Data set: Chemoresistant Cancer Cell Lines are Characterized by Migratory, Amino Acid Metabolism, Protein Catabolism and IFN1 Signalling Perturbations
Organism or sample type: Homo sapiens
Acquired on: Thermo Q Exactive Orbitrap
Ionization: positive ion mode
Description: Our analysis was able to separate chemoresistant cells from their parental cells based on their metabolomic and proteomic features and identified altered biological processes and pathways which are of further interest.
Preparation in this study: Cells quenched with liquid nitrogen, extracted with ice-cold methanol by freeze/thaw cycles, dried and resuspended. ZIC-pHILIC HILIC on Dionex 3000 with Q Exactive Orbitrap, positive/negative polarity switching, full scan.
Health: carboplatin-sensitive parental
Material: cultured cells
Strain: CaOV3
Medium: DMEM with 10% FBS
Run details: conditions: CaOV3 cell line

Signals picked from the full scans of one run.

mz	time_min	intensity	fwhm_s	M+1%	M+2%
333.1774	9.22	1.1e6	12	-	-
304.1361	9.22	1.1e6	5	-	-
357.9164	9.22	1.0e6	14	-	-
355.9176	9.22	1.0e6	15	-	-
643.2680	9.23	2.2e6	13	-	-
184.0970	9.23	1.7e6	11	-	-
156.0769	9.23	1.4e6	4	-	-
214.0641	9.25	4.2e6	26	-	-
259.1400	9.25	2.3e6	9	-	-
156.0656	9.25	2.2e6	17	-	-
106.0865	9.25	1.6e6	17	-	-
228.0978	9.25	1.3e6	18	-	-
126.0663	9.25	1.0e6	14	-	-
279.1316	9.26	5.5e6	10	-	-
114.0362	9.26	5.2e6	12	-	-
114.0455	9.26	1.7e6	6	-	-
194.1177	9.26	1.5e6	38	-	-
487.8090	9.26	1.3e6	5	-	-
276.7279	9.28	1.5e6	5	-	-
131.1624	9.28	1.2e6	24	-	-
230.2481	9.28	1.1e6	22	-	-
281.1503	9.28	1.0e6	25	-	-
463.1802	9.28	1.0e6	6	-	-
446.8498	9.29	1.1e6	17	-	-
396.8779	9.31	6.4e6	13	-	-
394.8799	9.31	5.0e6	13	-	-
136.0482	9.31	2.3e6	13	-	-
402.1055	9.31	2.1e6	8	-	-
99.0427	9.31	1.2e6	8	-	-
166.1095	9.31	1.1e6	7	-	-
340.2358	9.32	5.6e6	12	21	-
175.9880	9.32	3.0e6	12	-	-
566.4027	9.32	1.9e6	6	-	-
113.4529	9.32	1.8e6	10	-	-
114.6844	9.32	1.7e6	10	-	-
387.2488	9.32	1.6e6	9	-	-
177.9861	9.32	1.2e6	12	-	-
162.9845	9.32	1.2e6	77	-	-
349.7665	9.32	1.2e6	25	-	-
379.9776	9.32	1.2e6	10	-	-
